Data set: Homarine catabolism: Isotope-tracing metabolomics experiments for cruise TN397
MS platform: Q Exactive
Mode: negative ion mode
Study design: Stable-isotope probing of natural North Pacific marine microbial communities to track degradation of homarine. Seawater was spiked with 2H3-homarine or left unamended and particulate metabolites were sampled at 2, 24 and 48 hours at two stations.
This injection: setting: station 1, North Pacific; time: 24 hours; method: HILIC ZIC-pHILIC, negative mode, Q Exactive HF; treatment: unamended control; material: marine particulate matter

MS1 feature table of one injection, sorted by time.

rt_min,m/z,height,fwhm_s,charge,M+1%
23.54,137.0712,5.2e4,10,-,-
23.54,126.0663,4.6e4,40,-,-
23.56,214.0809,6.6e4,14,-,-
23.57,91.0210,1.8e5,33,-,-
23.57,174.0304,4.4e4,15,-,-
23.59,133.0399,2.8e5,112,-,-
23.59,117.0198,1.5e5,9,-,-
23.59,93.0196,7.3e4,27,-,-
23.59,142.0614,6.7e4,8,-,-
23.59,196.0724,5.8e4,51,-,-
23.59,103.0027,5.1e4,9,-,-
23.59,64.0181,4.3e4,8,-,-
23.59,92.9744,4.0e4,9,-,-
23.61,115.0059,7.1e4,33,-,-
23.62,96.0444,8.7e4,69,-,-
23.62,218.0682,6.2e4,78,-,-
23.62,106.0161,5.7e4,25,-,-
23.62,151.0254,5.1e4,9,-,-
23.62,165.0299,4.3e4,6,-,-
23.64,172.0511,9.8e4,41,-,-
23.64,76.9689,8.3e4,17,-,-
23.64,83.0002,5.1e4,9,-,-
23.64,204.0526,4.1e4,6,-,-
23.64,165.0664,3.9e4,9,-,-
23.65,94.9920,2.9e5,129,-,-
23.65,91.0210,2.1e5,83,-,-
23.69,195.0884,5.3e4,5,-,-
23.69,111.9880,4.1e4,16,-,-
23.69,151.0699,3.9e4,13,-,-
23.70,78.9579,5.9e4,21,-,-
23.70,190.9183,5.4e4,10,-,-
23.70,227.0579,4.0e4,12,-,-
23.72,145.0399,4.3e4,32,-,-
23.73,153.0662,8.1e4,75,-,-
23.73,153.0411,6.5e4,37,-,-
23.73,176.0825,5.0e4,13,-,-
23.73,124.0031,4.9e4,10,-,-
23.75,90.0185,5.6e4,20,-,-
23.75,178.0729,4.6e4,8,-,-
23.76,94.0287,4.5e5,126,-,-
23.76,67.0289,3.2e5,111,-,-
23.76,96.0193,1.6e5,91,-,-
23.76,122.0238,1.1e5,76,-,-
23.76,208.0726,7.1e4,16,-,-
23.76,153.0493,5.7e4,7,-,-
23.76,109.0227,5.5e4,18,-,-
23.76,136.0395,5.0e4,16,-,-
23.76,111.0383,4.8e4,11,-,-
23.76,120.0274,4.3e4,20,-,-
23.76,246.0998,4.1e4,8,-,-
23.78,68.0243,7.3e4,33,-,-
23.78,213.0737,5.5e4,16,-,-
23.78,84.0444,5.3e4,29,-,-
23.78,215.0571,5.2e4,5,-,-
23.79,117.0198,1.4e5,14,-,-
23.79,217.0730,7.9e4,64,-,-
23.81,84.0273,2.0e5,101,-,-
23.81,92.0131,9.8e4,55,-,-
23.81,174.0416,5.9e4,54,-,-
23.81,147.0192,5.3e4,42,-,-
23.81,139.0617,4.8e4,23,-,-
23.82,85.0284,1.4e5,95,-,-
23.82,138.9136,6.0e4,55,-,-
23.82,149.0825,4.7e4,8,-,-
23.84,61.0175,3.9e5,10,-,-
23.84,77.0134,7.9e4,18,-,-
23.84,228.0700,4.3e4,7,-,-
23.86,120.0193,3.3e5,110,-,-
23.86,100.0393,2.2e5,36,-,-
23.86,244.0843,5.0e4,5,-,-
23.87,127.0504,3.3e5,101,-,-
23.87,63.9613,7.5e4,7,-,-
23.87,114.0551,5.2e4,7,-,-
23.89,148.9611,4.8e5,366,-,-
23.89,87.0076,4.2e5,49,-,-
23.89,227.0581,4.4e4,6,-,-
23.90,101.0598,2.3e5,136,-,-
23.90,61.0088,1.5e5,48,-,-
23.90,174.9406,4.9e4,14,-,-
23.92,69.0163,1.7e5,76,-,-
23.92,108.0445,8.3e4,56,-,-
23.92,161.0826,6.0e4,23,-,-
23.93,84.0192,4.1e5,35,-,-
23.93,135.0303,2.3e5,91,-,-
23.93,85.0396,1.9e5,77,-,-
23.93,126.0664,4.9e4,11,-,-
23.95,114.0187,4.3e5,42,-,-
23.95,98.0349,3.1e5,109,-,-
23.95,112.9983,2.6e5,91,-,-
23.95,128.0344,1.7e5,39,-,-
23.95,61.0093,1.4e5,6,-,-
23.95,61.9982,1.4e5,26,-,-
23.95,100.9982,7.8e4,45,-,-
23.95,215.0740,6.8e4,8,-,-
23.95,130.0137,5.9e4,31,-,-
23.95,117.0295,5.3e4,13,-,-
23.96,87.0440,3.6e5,74,-,-
23.96,143.1070,2.2e5,111,-,-
23.96,92.0495,1.7e5,181,-,-
23.96,138.0188,1.1e5,85,-,-
